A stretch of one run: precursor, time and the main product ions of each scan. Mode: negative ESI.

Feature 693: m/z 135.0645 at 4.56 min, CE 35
Peak: 55.0174, Intensity: 6; Peak: 69.0330, Intensity: 9; Peak: 71.0123, Intensity: 8; Peak: 85.0278, Intensity: 18; Peak: 87.0435, Intensity: 100; Peak: 88.0469, Intensity: 3; Peak: 92.0238, Intensity: 10; Peak: 109.9405, Intensity: 3; Peak: 135.0645, Intensity: 13

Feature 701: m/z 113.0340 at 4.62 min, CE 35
Peak: 65.0773, Intensity: 7; Peak: 66.0817, Intensity: 8; Peak: 68.9942, Intensity: 100; Peak: 85.0278, Intensity: 37; Peak: 91.1067, Intensity: 7; Peak: 93.0161, Intensity: 10; Peak: 96.0076, Intensity: 14; Peak: 103.0900, Intensity: 8

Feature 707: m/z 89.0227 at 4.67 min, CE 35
Peak: 71.0122, Intensity: 2; Peak: 87.0071, Intensity: 2; Peak: 89.0228, Intensity: 100

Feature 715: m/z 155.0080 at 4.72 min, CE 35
Peak: 111.0183, Intensity: 100; Peak: 112.0217, Intensity: 13

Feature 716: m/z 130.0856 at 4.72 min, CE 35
Peak: 130.0423, Intensity: 1; Peak: 130.0856, Intensity: 100; Peak: 130.1225, Intensity: 2

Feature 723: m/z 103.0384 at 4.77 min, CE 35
Peak: 57.0331, Intensity: 4; Peak: 59.0123, Intensity: 50; Peak: 59.0235, Intensity: 100; Peak: 60.0076, Intensity: 3; Peak: 73.0279, Intensity: 34; Peak: 103.0383, Intensity: 19

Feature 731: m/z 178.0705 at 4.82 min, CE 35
Peak: 60.9915, Intensity: 100; Peak: 61.9868, Intensity: 8; Peak: 116.0699, Intensity: 7

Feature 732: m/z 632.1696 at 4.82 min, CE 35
Peak: 166.0523, Intensity: 3; Peak: 496.1328, Intensity: 3; Peak: 498.1520, Intensity: 5; Peak: 510.1487, Intensity: 3; Peak: 511.1559, Intensity: 100; Peak: 525.1723, Intensity: 12; Peak: 526.1798, Intensity: 20; Peak: 528.1678, Intensity: 3; Peak: 558.1704, Intensity: 4; Peak: 602.1572, Intensity: 23

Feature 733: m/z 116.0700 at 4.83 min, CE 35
Peak: 59.9837, Intensity: 36; Peak: 60.9915, Intensity: 23; Peak: 71.0121, Intensity: 2; Peak: 72.0439, Intensity: 14; Peak: 72.9680, Intensity: 10; Peak: 73.0277, Intensity: 9; Peak: 74.0231, Intensity: 100; Peak: 86.0230, Intensity: 7; Peak: 116.0699, Intensity: 18

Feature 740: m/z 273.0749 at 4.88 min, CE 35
Peak: 61.9868, Intensity: 100

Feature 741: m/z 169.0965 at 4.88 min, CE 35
Peak: 71.0125, Intensity: 5; Peak: 80.9733, Intensity: 5; Peak: 81.9514, Intensity: 4; Peak: 99.0437, Intensity: 6; Peak: 125.0958, Intensity: 17; Peak: 127.0492, Intensity: 5; Peak: 127.1260, Intensity: 4; Peak: 130.0858, Intensity: 7; Peak: 142.1224, Intensity: 5; Peak: 169.0966, Intensity: 100

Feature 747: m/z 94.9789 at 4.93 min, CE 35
Peak: 76.9684, Intensity: 100; Peak: 94.9789, Intensity: 54

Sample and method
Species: Mus musculus
MS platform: Thermo Q Exactive Orbitrap
Preparation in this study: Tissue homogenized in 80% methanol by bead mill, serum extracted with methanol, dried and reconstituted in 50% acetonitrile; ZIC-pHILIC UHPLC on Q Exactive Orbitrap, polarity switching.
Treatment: 13C-glucose infusion of dam for 3 hours
Time: embryonic day 12
Health: normal pregnancy (euglycemic)
Genotype: wild type dam
Material: maternal serum
Data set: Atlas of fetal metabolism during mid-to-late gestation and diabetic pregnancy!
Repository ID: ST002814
